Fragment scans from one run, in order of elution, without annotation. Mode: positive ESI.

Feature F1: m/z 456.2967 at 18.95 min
m/e|int
155.0099|21
184.0730|64
282.2792|31
284.2846|25
313.2727|323
314.2759|234
315.2790|999
353.9596|23

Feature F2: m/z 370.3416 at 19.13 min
m/e|int
106.0860|40
116.9677|216
118.9830|24
159.0147|21
195.0356|999
268.9499|55
294.9989|23
310.9968|43
311.2945|32
328.0811|76
329.0063|26
353.0424|24

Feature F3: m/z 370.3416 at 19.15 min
m/e|int
106.0467|312
147.1918|221
234.2800|260
278.2645|455
282.1840|724
306.6744|255
310.2021|326
311.3484|772
324.6654|929
327.8521|659
329.0444|277
339.2654|418
352.0215|999
353.3807|364

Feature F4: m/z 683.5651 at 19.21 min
m/e|int
172.1041|169
198.1693|160
210.0667|145
228.1821|113
256.2261|103
280.2988|309
292.2652|90
294.1434|537
296.2397|203
354.2661|186
607.5979|144
624.4838|104
625.4971|999
665.5276|119

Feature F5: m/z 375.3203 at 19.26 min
m/e|int
110.0531|53
153.1718|52
172.0773|58
220.0473|50
256.2177|70
263.0712|96
281.1042|41
315.2046|114
319.1407|999
320.1546|78
343.2814|72
357.3205|585
358.3037|270
359.1028|52

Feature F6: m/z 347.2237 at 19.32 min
m/e|int
142.1058|21
144.1544|39
170.0579|124
204.0514|21
206.0471|370
208.2593|27
264.1331|506
330.1873|999
330.8615|46
347.2213|370

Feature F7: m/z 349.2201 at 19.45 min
m/e|int
142.0693|25
170.0595|120
206.1123|36
207.0777|56
208.0557|356
264.2245|20
265.1442|72
266.1238|424
331.2156|205
332.2077|999

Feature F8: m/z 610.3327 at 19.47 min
m/e|int
149.0447|148
159.0650|79
184.0729|366
221.0835|237
239.0939|116
267.2671|52
281.0502|119
285.0088|249
299.0609|151
341.3045|82
355.0691|805
400.9841|82
415.0325|62
425.3252|999

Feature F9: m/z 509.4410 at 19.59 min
m/e|int
230.1114|999
298.2424|39
338.3027|92
368.3650|154
421.3852|92
422.3040|610
433.3511|273
451.4330|161
453.1890|48
464.3558|49
466.8296|36
477.4828|37
491.4357|297
492.3998|34

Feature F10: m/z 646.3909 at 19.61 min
m/e|int
183.9888|757
287.0114|92
341.3124|42
461.4386|47
462.3507|40
465.3045|299
466.2343|999
505.3727|134
583.3340|103
587.3972|92
601.5275|32
603.5168|43
628.5095|136
629.3488|48

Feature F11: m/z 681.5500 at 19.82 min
m/e|int
455.4330|169
465.3433|154
540.2816|250
552.3438|182
563.2153|157
583.5888|383
594.3069|500
622.3801|525
623.5928|999
625.1806|200
637.2468|211
638.5179|161
663.4217|243
664.4066|198

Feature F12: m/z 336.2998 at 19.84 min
m/e|int
142.1025|145
184.1077|275
207.1749|191
224.0664|122
228.2525|188
238.1806|370
252.0955|323
280.2171|411
291.1755|352
293.2834|389
294.2577|141
307.9407|169
318.1830|424
319.2485|999

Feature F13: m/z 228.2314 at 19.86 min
m/e|int
88.0853|194
120.9897|81
128.0727|337
135.1716|163
137.0879|151
182.0313|71
183.1089|69
186.1567|179
210.2232|999
211.1739|825

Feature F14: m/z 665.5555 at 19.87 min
m/e|int
139.0372|78
164.9197|301
170.1161|81
180.0990|283
184.0728|999
185.0766|119
194.1149|636
223.1167|217
261.2199|143
277.2159|135
313.1219|110
352.2454|215
480.3379|117
572.4585|70

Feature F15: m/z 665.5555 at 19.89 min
m/e|int
184.1545|382
307.1810|265
525.4523|224
552.1906|215
567.5959|651
574.4012|282
582.4560|338
605.2032|999
606.2139|275
607.6034|220
608.6213|277
620.7087|486
621.5505|770
647.4287|378

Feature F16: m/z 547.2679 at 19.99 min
m/e|int
220.9714|557
291.0879|170
305.2176|146
339.3562|225
340.3298|132
488.8298|186
490.0020|202
491.2798|829
502.3103|137
504.3170|128
515.5937|218
528.5062|304
529.4463|999
530.4109|280

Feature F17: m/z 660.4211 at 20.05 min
m/e|int
184.0504|999
310.1839|83
377.4138|106
420.1311|84
445.3605|65
462.3716|79
475.2654|94
506.4042|63
573.4590|186
600.0379|55
601.3908|306
617.4302|160
642.5757|153
645.6414|71

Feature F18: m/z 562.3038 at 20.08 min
m/e|int
334.1383|104
364.2815|90
421.4413|133
433.2368|848
499.3811|184
501.5031|115
502.4337|123
503.3903|98
504.3653|576
506.1746|999
517.4243|171
543.4927|177
544.3927|484
545.3088|143

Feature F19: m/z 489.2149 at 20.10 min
m/e|int
377.0543|496
433.1003|999
434.1751|21
471.3620|28

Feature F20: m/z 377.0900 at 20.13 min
m/e|int
279.1478|22
321.0219|999

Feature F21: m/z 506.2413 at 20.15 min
m/e|int
136.0079|313
276.9853|172
332.1013|375
341.2985|313
419.2932|405
434.3566|237
449.2345|226
450.2327|999
466.2943|329
488.7376|737
490.1572|460

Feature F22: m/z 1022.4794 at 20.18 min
m/e|int
655.3826|443
794.4006|226
853.5486|213
902.9641|307
917.5477|240
935.7118|999
936.7394|196
937.6194|174
946.6476|273
963.5214|302
964.7896|438
980.2931|232
1004.0532|599
1004.6567|585

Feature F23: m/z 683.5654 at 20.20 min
m/e|int
172.1377|250
193.0726|87
210.0702|168
276.1790|137
277.1353|160
280.2919|125
294.1891|700
296.2639|175
316.1631|247
354.2733|152
386.2544|125
607.6283|101
624.4659|101
625.5231|999

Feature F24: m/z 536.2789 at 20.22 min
m/e|int
149.0444|230
167.0550|68
184.0728|400
281.0504|250
299.0609|394
344.9752|94
359.0271|61
377.0911|61
378.0941|219
379.0960|294
415.0354|197
433.1523|70
434.1563|438
435.1585|999

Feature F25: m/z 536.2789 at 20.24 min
m/e|int
184.0226|71
281.0641|63
433.2097|119
434.1836|505
435.2136|999
479.3394|47
480.2651|185
490.7230|69
491.4008|78
493.3162|38
495.1083|57
503.1510|127
518.4808|311
519.2012|336

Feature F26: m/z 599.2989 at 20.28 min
m/e|int
101.0596|38
107.0490|222
163.1113|787
184.0727|346
185.0763|67
219.1736|999
273.1798|64
308.1233|27
349.2094|21
364.1847|42
414.3288|89
470.2262|120

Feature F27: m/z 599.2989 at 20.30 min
m/e|int
257.1747|443
293.1788|606
313.3012|823
343.2065|689
358.1468|999
390.3896|462
416.1257|691
457.1491|623
517.5818|561
541.5787|474
543.4283|615
551.3705|484
554.5596|524
580.5337|569

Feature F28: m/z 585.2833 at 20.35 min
m/e|int
273.2847|375
339.3779|186
371.2615|127
457.0970|263
477.3831|999
521.3983|623
540.4680|126
541.3571|127
542.4338|147
549.5285|157
566.5366|720
567.4620|737
568.2808|766
575.6392|136

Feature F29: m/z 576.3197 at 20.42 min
m/e|int
111.0438|26
119.0852|999
133.0644|146
135.0799|29
160.0752|28
263.1272|141

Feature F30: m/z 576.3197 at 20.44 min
m/e|int
319.3164|38
397.2992|58
411.2949|60
435.3161|65
437.4589|35
477.4569|36
478.4364|71
517.7056|52
530.2925|62
531.2677|999
540.4677|34
557.6785|106
558.4567|227
559.4498|69

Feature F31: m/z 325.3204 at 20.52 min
m/e|int
166.1768|61
197.1066|59
211.0064|60
217.1914|62
225.0541|88
235.2108|130
236.9370|73
253.2352|573
267.2386|127
269.1256|137
271.1624|84
289.1859|115
307.1838|999
308.3079|117

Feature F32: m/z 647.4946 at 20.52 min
m/e|int
124.9997|36
167.9794|30
184.0729|999
194.1147|49
213.0498|23
280.1513|315
281.1548|189
318.2399|25
350.2294|24
647.4957|204

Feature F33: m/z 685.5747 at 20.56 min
m/e|int
184.0003|85
220.9880|63
296.2391|80
341.0739|73
342.0647|112
354.9620|136
356.0735|108
429.0724|427
430.1669|999
572.3253|89
625.2168|107
626.3248|79
627.5159|226
667.5197|132

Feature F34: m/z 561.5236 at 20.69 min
m/e|int
245.2384|43
263.1921|86
264.2450|136
265.2317|62
280.2478|638
281.2562|999
282.3169|524
364.2678|167
365.2201|239
461.3005|24
543.4543|68
544.3850|34

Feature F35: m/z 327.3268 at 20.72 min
m/e|int
95.0854|648
98.9837|721
109.1013|641
121.1008|395
123.1160|541
128.1064|436
147.1160|457
153.0703|493
233.0364|638
263.2337|425
291.2433|438
295.2626|458
308.1167|433
309.2538|999

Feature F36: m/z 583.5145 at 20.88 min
m/e|int
266.8985|76
304.2168|52
341.3407|119
431.2285|141
441.4544|81
442.4229|999
443.5427|663
465.4009|59
473.2325|197
495.2661|59
498.3060|52
523.3425|111
527.3744|53
565.4362|673

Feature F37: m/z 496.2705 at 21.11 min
m/e|int
157.0516|39
184.0179|184
252.0121|39
296.1170|30
306.1551|31
326.1999|58
342.1618|37
367.2680|57
438.2037|42
439.3739|40
440.1335|39
477.3896|140
478.3883|999
479.2781|124

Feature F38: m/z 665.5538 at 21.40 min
m/e|int
109.9995|46
125.0004|51
157.9386|49
184.0729|999
185.0773|115
187.1408|48
245.3105|48
391.6589|41
400.9973|40
417.3685|103
486.2715|47
505.8560|45
519.9334|43
559.5117|52

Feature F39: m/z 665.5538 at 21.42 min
m/e|int
184.0541|217
465.2099|114
479.4481|94
524.4370|80
551.5406|82
589.7726|154
604.1999|172
605.5308|115
606.4603|216
607.6224|999
620.6165|144
622.5098|177
647.5027|353
648.4219|118

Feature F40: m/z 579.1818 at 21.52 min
m/e|int
241.1977|68
335.2551|72
341.3793|64
364.3429|64
438.4029|83
480.3642|133
481.3466|77
499.2369|999
517.4265|87
521.4337|57
523.1172|652
535.2950|65
560.5179|133
561.4443|181

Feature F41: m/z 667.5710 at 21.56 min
m/e|int
212.1389|310
294.2997|330
341.4153|173
413.4311|143
465.4115|149
526.5178|198
569.3862|173
582.4269|234
591.6089|304
607.4593|217
608.9467|187
609.6525|402
631.4670|273
649.5015|999

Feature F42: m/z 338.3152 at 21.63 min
m/e|int
108.9178|73
163.2022|92
173.1719|68
186.0243|99
196.0417|129
226.1715|81
254.0288|82
266.1701|44
279.2039|155
293.3673|68
296.2217|104
310.1245|65
320.2291|643
321.3475|999

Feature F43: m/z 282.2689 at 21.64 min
m/e|int
185.2221|22
245.1646|38
246.1851|107
247.1992|370
264.2027|209
265.1920|999

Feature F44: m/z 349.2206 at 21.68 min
m/e|int
142.1843|27
170.1489|101
207.0454|21
208.0146|408
209.0305|20
266.0556|434
331.2547|35
332.2037|999
333.3270|58

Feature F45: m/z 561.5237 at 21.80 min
m/e|int
247.2990|45
263.1772|58
264.1693|168
280.2157|623
281.2321|999
282.3091|462
389.2441|44
491.3042|43
500.1234|74
501.4497|49
503.3133|52
519.0236|45
543.4497|309
544.4875|200

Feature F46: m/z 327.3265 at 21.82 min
m/e|int
111.0215|365
182.1453|294
225.1036|238
245.1372|187
251.0312|152
269.2919|410
274.3229|202
282.3159|999
291.2077|429
292.3307|703
293.0834|579
309.3187|612
311.2213|327
324.9517|188

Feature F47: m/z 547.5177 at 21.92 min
m/e|int
120.9658|45
146.9814|999
147.9844|107
176.1648|47
176.9917|42
207.9981|135
340.2922|50
341.3045|288
342.3078|450
443.2519|60
461.2614|323
487.2784|94
488.2812|454
530.5138|41

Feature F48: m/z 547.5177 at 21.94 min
m/e|int
263.1807|56
268.2567|152
280.2032|651
341.2878|73
412.3634|39
443.3139|186
461.2979|170
487.3058|211
488.2898|999
489.3526|45
504.3382|40
505.3262|57
529.4901|110
530.3141|318

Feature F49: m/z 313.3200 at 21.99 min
m/e|int
129.1260|205
183.1946|326
201.1393|404
205.1047|807
239.1571|717
241.2177|705
257.2743|552
258.1551|190
267.3289|169
269.2899|168
271.1681|201
281.1974|243
295.3189|999
296.2368|349

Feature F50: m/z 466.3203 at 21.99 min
m/e|int
184.1327|70
185.1364|28
201.1592|33
292.2995|548
293.3029|381
294.3059|999
310.3098|206
311.3131|149
312.3167|523
391.2777|36
392.2824|160
448.3080|354
449.3809|82
466.3190|325

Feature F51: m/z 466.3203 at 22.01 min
m/e|int
310.3160|76
311.3076|79
312.3133|198
421.4142|36
423.3664|62
446.3547|72
447.3657|127
448.3353|999
449.4182|48

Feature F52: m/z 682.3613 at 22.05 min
m/e|int
184.1572|24
291.0258|26
324.1797|35
341.2463|33
397.0627|29
447.0746|37
465.4146|29
467.4334|29
541.5895|45
542.5147|29
595.3795|229
626.3934|39
637.4872|999
664.3478|154

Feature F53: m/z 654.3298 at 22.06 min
m/e|int
369.2175|21
388.1636|31
531.5168|21
542.2104|43
567.3334|66
598.3145|401
636.6996|77
637.4130|999

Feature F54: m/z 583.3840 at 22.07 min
m/e|int
147.1165|43
219.1743|28
239.0464|32
240.0495|29
337.0228|127
338.0263|159
339.0278|152
393.0853|108
394.0887|245
395.0908|263
470.1198|100
471.1226|184
526.1826|268
527.1852|999

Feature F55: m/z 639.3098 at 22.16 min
m/e|int
337.0229|58
338.0262|61
339.0271|49
393.0852|74
394.0887|122
395.0909|117
470.1193|35
471.1233|60
525.1736|38
526.1829|191
527.1854|433
582.2450|213
583.2478|999
639.3103|84

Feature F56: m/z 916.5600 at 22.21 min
m/e|int
147.1159|45
184.0728|80
239.0459|43
337.0225|153
393.0851|271
469.1191|78
525.1795|541
526.1708|22
581.2411|999
637.3079|53

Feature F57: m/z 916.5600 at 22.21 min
m/e|int
280.2228|192
574.2990|36
581.3942|70
637.3127|999
656.5238|38
673.4979|21
731.7849|44
755.3088|102
824.4176|53
897.5220|117
898.7238|257

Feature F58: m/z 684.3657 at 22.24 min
m/e|int
133.8905|24
394.0873|39
469.0961|57
470.1033|40
515.5330|25
526.1869|82
527.1855|189
581.2368|86
582.2466|339
583.2477|999
591.4576|25
628.7222|25
638.3063|37
639.3115|284

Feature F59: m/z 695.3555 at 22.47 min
m/e|int
274.2310|266
277.2606|999
341.2983|529
384.0010|328
396.0994|397
420.0582|417
425.4312|517
547.3447|303
554.3079|715
622.4261|298
641.7429|292
646.4042|765
677.4482|484
687.0381|434

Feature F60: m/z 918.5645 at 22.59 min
m/e|int
317.3427|170
357.1797|197
527.4700|174
639.2825|156
642.2894|164
659.8611|305
794.6753|233
799.6829|165
830.6025|173
831.4635|363
834.8265|223
859.5526|999
860.7993|190
886.6055|196

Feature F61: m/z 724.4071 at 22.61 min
m/e|int
330.1143|267
407.3197|237
440.4844|402
444.3888|205
458.2166|220
469.4451|254
609.5303|206
626.6424|999
642.2892|231
656.1091|317
665.5278|271
681.4678|365
706.4191|754
707.5378|569

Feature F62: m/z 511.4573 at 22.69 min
m/e|int
142.0089|198
213.2246|624
339.1758|273
341.3479|416
351.2614|316
409.4197|454
413.1858|273
441.3729|726
455.3571|357
465.1029|330
475.8089|205
476.7262|238
493.2826|999
494.3530|181

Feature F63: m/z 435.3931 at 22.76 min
m/e|int
154.0762|403
171.0890|999
400.3903|38
417.4065|51
418.3756|709

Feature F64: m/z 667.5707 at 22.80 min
m/e|int
104.1067|260
105.1112|53
146.9807|64
184.0728|999
185.0769|149
278.2471|56
279.2331|62
488.2811|303
518.5799|49
525.1675|49
526.3531|57
547.3519|126
622.3132|170
663.6042|50

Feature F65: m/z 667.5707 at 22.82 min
m/e|int
262.1356|451
265.2834|406
311.1468|775
341.3352|999
345.0672|467
365.0732|876
401.4322|470
402.1214|722
422.2381|332
496.3104|540
547.4000|854
611.3263|444
622.3976|795
649.4852|566

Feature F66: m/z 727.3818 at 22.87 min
m/e|int
99.1044|30
115.0750|29
184.0729|496
227.2003|47
313.1198|77
341.3018|54
342.3133|29
369.1814|346
415.7757|30
543.3618|71
557.2057|226
613.2674|781
668.3671|51
669.3302|999

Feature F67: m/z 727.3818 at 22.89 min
m/e|int
570.0858|31
585.4683|36
604.5591|32
606.6558|51
628.5521|154
629.4955|70
667.4904|207
668.6543|199
669.4399|999
671.7656|35
684.1309|53
694.4017|44
708.5063|161
709.5260|66

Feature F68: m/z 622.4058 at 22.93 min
m/e|int
165.0211|201
179.1377|87
183.9962|980
265.1816|335
340.0247|999
342.2732|95
353.0706|84
370.2825|264
463.4391|171
481.5808|197
516.1766|79
538.2242|298
576.6196|93
604.4401|366

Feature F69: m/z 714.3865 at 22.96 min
m/e|int
181.0255|36
184.0730|22
245.0933|27
283.1088|39
283.2623|25
313.1194|103
339.1708|23
369.1818|550
557.2056|298
613.2681|999
669.3306|977

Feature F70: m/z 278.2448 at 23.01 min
m/e|int
124.0419|999
162.0889|733
163.0385|237
175.1430|664
189.1792|511
232.0853|260
234.1575|248

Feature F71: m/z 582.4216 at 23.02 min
m/e|int
147.1166|51
148.1201|25
239.0465|55
240.0496|29
295.1091|23
337.0229|233
338.0265|135
393.0853|280
394.0887|270
441.3184|27
469.1164|91
470.1201|207
525.1799|172
526.1827|999

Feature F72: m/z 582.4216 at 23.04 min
m/e|int
441.3076|32
525.1171|193
526.1727|999
527.1779|128

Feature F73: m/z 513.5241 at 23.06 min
m/e|int
256.2487|551
257.2164|999
495.5071|41
496.4592|20

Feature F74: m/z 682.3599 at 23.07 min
m/e|int
184.0730|49
393.0846|39
525.1788|170
581.2412|999
637.3037|486

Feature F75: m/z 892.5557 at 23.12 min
m/e|int
124.9997|27
184.0728|360
185.0779|30
256.2626|346
257.2658|91
258.2685|27
314.9091|25
393.0832|57
525.1795|234
581.2404|999
636.2880|108
637.3008|364
709.4645|136
833.4528|41

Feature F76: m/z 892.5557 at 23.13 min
m/e|int
524.6106|22
635.5920|30
636.3623|127
637.2886|999
709.6760|21
751.6632|44
769.6571|27
805.5271|42
833.5472|322
849.5146|60
856.6023|33
860.6010|21
874.6047|237

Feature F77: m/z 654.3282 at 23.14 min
m/e|int
169.1159|452
181.1229|347
187.1472|388
291.1466|513
368.3999|383
387.9944|835
465.3444|748
501.6718|392
513.4100|375
531.4444|438
594.0225|999
598.2979|522
618.4557|406
622.6861|384

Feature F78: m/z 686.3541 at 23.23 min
m/e|int
184.0853|999
346.0078|122
384.0137|181
402.2510|135
430.1451|243
496.2476|207
545.3881|336
588.5384|131
589.5130|178
612.6090|120
643.4599|117
668.5173|766
669.4328|842
678.7758|138

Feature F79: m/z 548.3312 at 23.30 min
m/e|int
264.0589|27
282.0878|45
341.2297|999
342.2205|30
530.4148|51

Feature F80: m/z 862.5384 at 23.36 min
m/e|int
184.1078|120
478.3532|76
677.6093|65
688.4628|129
718.4091|584
726.4774|292
732.4717|186
764.5597|106
775.4417|332
802.4403|65
803.5334|80
843.9036|81
844.6118|999
854.1410|65

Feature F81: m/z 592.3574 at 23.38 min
m/e|int
184.0648|22
308.1366|22
326.0900|32
341.3208|78
439.3763|999
451.3672|136
476.3387|44
494.3811|124
573.5529|61
574.4811|57

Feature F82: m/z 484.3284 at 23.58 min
m/e|int
109.1013|26
139.0026|22
163.8894|24
184.0728|45
312.3153|35
341.3040|291
342.3074|216
343.3106|999
387.1449|22

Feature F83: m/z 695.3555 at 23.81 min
m/e|int
185.0652|280
214.1073|284
447.2025|428
505.4542|373
533.2729|350
553.5901|529
597.4620|342
636.6120|608
651.4262|387
652.5392|243
663.5170|406
667.5618|430
676.7046|999
677.5167|390

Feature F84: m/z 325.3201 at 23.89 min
m/e|int
94.9873|105
123.1217|135
154.0449|124
179.2230|187
217.1874|89
243.2628|581
257.2758|999
268.9052|176
307.3299|451

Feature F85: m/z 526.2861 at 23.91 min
m/e|int
167.9295|47
465.2258|999
466.1697|29
470.1203|74
508.4087|28

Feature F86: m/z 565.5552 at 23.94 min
m/e|int
266.1821|28
282.2849|541
283.2690|999
284.2623|562
425.4051|23
547.4543|22

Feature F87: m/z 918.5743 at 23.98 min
m/e|int
134.1666|24
171.1156|24
184.0727|601
337.0226|33
341.3040|134
342.3046|31
393.0863|58
403.4511|23
525.1790|258
557.5288|23
581.2403|999
637.3013|246
735.4821|137
859.4802|65

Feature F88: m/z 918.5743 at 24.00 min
m/e|int
282.2263|30
581.3106|32
635.5006|29
637.3516|999
638.4247|31
658.6347|28
733.7108|46
777.7058|31
831.4534|63
859.5326|155
882.5455|74
900.0502|54
900.6708|288
901.6782|63

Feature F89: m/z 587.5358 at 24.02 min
m/e|int
302.2993|122
304.3289|180
305.2578|400
306.0840|131
321.1577|119
341.2920|511
342.3007|437
395.3652|195
396.3011|999
447.4864|341
527.3177|167
545.3456|478
569.4337|611
570.5833|219

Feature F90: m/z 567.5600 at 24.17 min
m/e|int
184.1717|126
363.4170|246
397.1839|218
423.3632|208
426.4720|999
435.5029|238
441.4893|116
469.4069|480
494.4671|155
495.5124|552
507.3346|317
521.5369|163
549.4131|387
550.3954|135

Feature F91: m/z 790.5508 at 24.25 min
m/e|int
354.3153|69
460.2951|68
550.4304|130
605.5682|81
648.8471|82
649.7526|148
678.6194|97
692.5852|85
703.5743|96
716.5260|103
732.6660|205
747.4663|63
754.7404|200
772.6843|999

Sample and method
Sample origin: Mus musculus
Acquired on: LTQ Orbitrap Velos
Study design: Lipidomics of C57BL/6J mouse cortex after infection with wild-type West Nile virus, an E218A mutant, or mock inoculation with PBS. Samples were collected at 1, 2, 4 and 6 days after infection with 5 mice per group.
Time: 2 days
Extract: MPLEx chloroform/methanol, lipid phase
Material: brain cortex
Strain: C57BL/6J
Method: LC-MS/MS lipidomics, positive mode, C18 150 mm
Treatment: wild-type West Nile virus
Title: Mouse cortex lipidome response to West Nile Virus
